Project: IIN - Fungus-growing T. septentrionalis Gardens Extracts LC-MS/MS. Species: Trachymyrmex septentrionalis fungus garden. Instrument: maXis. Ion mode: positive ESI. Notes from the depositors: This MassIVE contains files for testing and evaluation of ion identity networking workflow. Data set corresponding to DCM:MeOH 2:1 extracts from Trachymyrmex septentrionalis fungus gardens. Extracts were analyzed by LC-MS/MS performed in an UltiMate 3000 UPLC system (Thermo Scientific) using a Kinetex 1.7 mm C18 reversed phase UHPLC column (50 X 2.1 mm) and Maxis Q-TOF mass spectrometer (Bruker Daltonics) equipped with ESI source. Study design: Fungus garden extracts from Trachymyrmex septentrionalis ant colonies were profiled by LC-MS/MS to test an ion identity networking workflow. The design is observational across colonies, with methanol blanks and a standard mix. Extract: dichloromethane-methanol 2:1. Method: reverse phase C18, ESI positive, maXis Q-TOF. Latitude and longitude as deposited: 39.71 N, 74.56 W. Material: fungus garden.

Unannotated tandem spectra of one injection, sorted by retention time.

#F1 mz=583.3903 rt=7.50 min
major (above 30% of base peak):
583.3922
minor (below 10%):
558.0793 / 522.9268 / 516.3181 / 493.5112 / 447.2871 / 389.2485 / 196.1435 / 151.0413 / 149.0187

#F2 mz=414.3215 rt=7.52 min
major (above 30% of base peak):
172.0601 / 102.0529
moderate (10-30%):
219.1775 / 214.1786 / 210.1372 / 190.0708 / 150.9328 / 130.0526
minor (below 10%):
395.3750 / 203.1857

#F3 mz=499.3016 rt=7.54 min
major (above 30% of base peak):
499.3028
moderate (10-30%):
181.1205 / 165.0880 / 140.0760
minor (below 10%):
380.4217 / 326.2290 / 325.2273 / 179.1029 / 161.0545 / 109.0945

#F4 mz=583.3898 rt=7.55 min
major (above 30% of base peak):
583.3837
moderate (10-30%):
502.1292 / 501.3676 / 417.1234 / 363.0735 / 331.1205 / 285.0819 / 252.2538 / 216.8969 / 201.0238

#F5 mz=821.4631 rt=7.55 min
major (above 30% of base peak):
821.4711
moderate (10-30%):
819.6168 / 819.4622 / 650.4297 / 538.3414 / 511.0691 / 479.3488 / 451.3099 / 345.2667 / 184.0697

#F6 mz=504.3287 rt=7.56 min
major (above 30% of base peak):
504.3228
moderate (10-30%):
445.3240 / 392.2208 / 223.1400 / 205.1341 / 200.1416 / 185.1277 / 182.1313 / 179.0669 / 165.0920

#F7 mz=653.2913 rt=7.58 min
major (above 30% of base peak):
653.3003 / 638.3058 / 637.3058 / 635.2881 / 581.2433 / 525.1816
moderate (10-30%):
609.2740 / 582.2415 / 526.1796 / 306.1583

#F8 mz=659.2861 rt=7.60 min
major (above 30% of base peak):
659.2870
moderate (10-30%):
583.2386 / 547.2895 / 392.1753 / 297.0262 / 227.1246
minor (below 10%):
609.2750 / 608.2498 / 566.4786 / 324.1857

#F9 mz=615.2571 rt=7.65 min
major (above 30% of base peak):
613.4183 / 540.2371 / 539.2461
moderate (10-30%):
612.9374 / 612.4301 / 612.3818 / 558.0450 / 448.9982 / 243.2056
minor (below 10%):
249.0738

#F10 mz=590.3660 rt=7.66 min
major (above 30% of base peak):
590.3703 / 533.2586
moderate (10-30%):
565.2755 / 534.2568 / 531.3422 / 530.3386 / 505.2299 / 460.2273 / 262.1418 / 216.1368

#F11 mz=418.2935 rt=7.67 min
major (above 30% of base peak):
418.2946
moderate (10-30%):
359.1711 / 262.0760 / 205.1620 / 185.0601 / 173.0167 / 169.0674 / 137.0926
minor (below 10%):
183.0305 / 133.0700

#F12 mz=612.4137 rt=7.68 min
major (above 30% of base peak):
612.4084
minor (below 10%):
610.2675 / 609.2989 / 609.2548 / 559.2451 / 539.2328 / 364.2842 / 341.0822 / 331.2134 / 266.2046

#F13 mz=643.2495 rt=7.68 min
major (above 30% of base peak):
640.4893 / 640.2694 / 626.5877 / 581.2708 / 505.3273 / 496.2479 / 482.2028 / 421.2901 / 343.3001 / 121.0118

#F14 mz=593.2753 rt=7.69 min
major (above 30% of base peak):
593.2788
moderate (10-30%):
533.2586
minor (below 10%):
590.3672 / 564.2366 / 534.2676 / 530.3392 / 431.1774 / 393.3705 / 174.1309 / 117.0894

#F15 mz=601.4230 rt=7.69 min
major (above 30% of base peak):
598.4431 / 563.3848 / 543.3710 / 521.3897 / 505.3351 / 447.2908 / 389.2442 / 175.1309 / 157.1209 / 117.0884

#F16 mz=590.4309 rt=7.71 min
major (above 30% of base peak):
588.3498 / 533.2581 / 281.1340 / 175.1360 / 117.0900
moderate (10-30%):
529.3330 / 528.3264 / 411.3430 / 368.2755 / 216.1370

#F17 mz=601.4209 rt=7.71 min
major (above 30% of base peak):
505.3323 / 447.2875 / 233.1766
moderate (10-30%):
491.2764 / 441.2679 / 409.2722 / 389.2445 / 331.2051 / 239.0899 / 179.0598

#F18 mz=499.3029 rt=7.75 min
major (above 30% of base peak):
499.3018
moderate (10-30%):
483.3456 / 335.2198
minor (below 10%):
484.3530 / 463.4832 / 395.4211 / 363.2654 / 289.1553 / 274.1010 / 199.1173

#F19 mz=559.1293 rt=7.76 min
major (above 30% of base peak):
559.1334
moderate (10-30%):
520.3083 / 358.0664 / 286.0065 / 226.0637 / 226.0434 / 223.0684 / 221.0800 / 125.1280 / 121.0944

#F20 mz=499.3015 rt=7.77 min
major (above 30% of base peak):
499.3034
moderate (10-30%):
442.8223 / 442.2899 / 395.4378 / 283.1949 / 248.1033 / 228.1150 / 205.0357 / 190.0965 / 155.0178

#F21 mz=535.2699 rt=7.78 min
major (above 30% of base peak):
535.2739
moderate (10-30%):
507.2877 / 435.2449
minor (below 10%):
508.2615 / 500.1096 / 475.2867 / 448.2219 / 447.2184 / 257.2285 / 225.0424

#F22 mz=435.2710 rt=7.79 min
major (above 30% of base peak):
435.2716
moderate (10-30%):
395.3058 / 323.1524 / 263.2017 / 237.1549 / 201.1685 / 167.0338 / 158.9920 / 155.9684
minor (below 10%):
313.2083

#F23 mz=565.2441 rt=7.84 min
major (above 30% of base peak):
537.2615 / 522.2642 / 521.2648 / 505.2528 / 504.2493 / 503.2454 / 420.2369 / 281.2954 / 278.1327 / 149.1266

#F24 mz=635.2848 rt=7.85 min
major (above 30% of base peak):
635.2866
moderate (10-30%):
632.4125 / 576.3759 / 575.2530 / 572.3885 / 476.4259 / 287.1599 / 286.0092 / 186.1221
minor (below 10%):
218.0106

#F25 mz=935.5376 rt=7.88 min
major (above 30% of base peak):
935.5370
moderate (10-30%):
481.3849
minor (below 10%):
920.5984 / 886.4632 / 849.3768 / 531.1607 / 522.3411 / 325.0042 / 240.0550 / 138.0620

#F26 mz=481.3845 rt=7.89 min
major (above 30% of base peak):
481.3835
moderate (10-30%):
331.1635
minor (below 10%):
479.2398 / 443.3294 / 423.1945 / 259.1288 / 255.0417 / 179.0767 / 105.0306 / 95.0847

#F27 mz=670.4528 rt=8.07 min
major (above 30% of base peak):
670.4534
moderate (10-30%):
447.2899
minor (below 10%):
622.0231 / 575.5000 / 456.2891 / 245.1158 / 186.1220 / 175.1362 / 141.1009 / 115.0819

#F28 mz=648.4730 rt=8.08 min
major (above 30% of base peak):
646.4095 / 645.2842 / 590.3973 / 569.4301 / 568.4233 / 537.2181 / 515.3839 / 344.1627 / 233.1767 / 175.1306

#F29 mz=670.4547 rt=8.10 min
major (above 30% of base peak):
670.4545
moderate (10-30%):
575.5403
minor (below 10%):
622.4205 / 575.5078 / 564.3826 / 447.2917 / 394.0827 / 390.2590 / 243.1488 / 151.1127

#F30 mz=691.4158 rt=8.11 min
major (above 30% of base peak):
691.4158
minor (below 10%):
651.4171 / 551.5091 / 518.7200 / 446.1911 / 443.3300 / 235.1290 / 201.1649 / 151.1503 / 106.0610
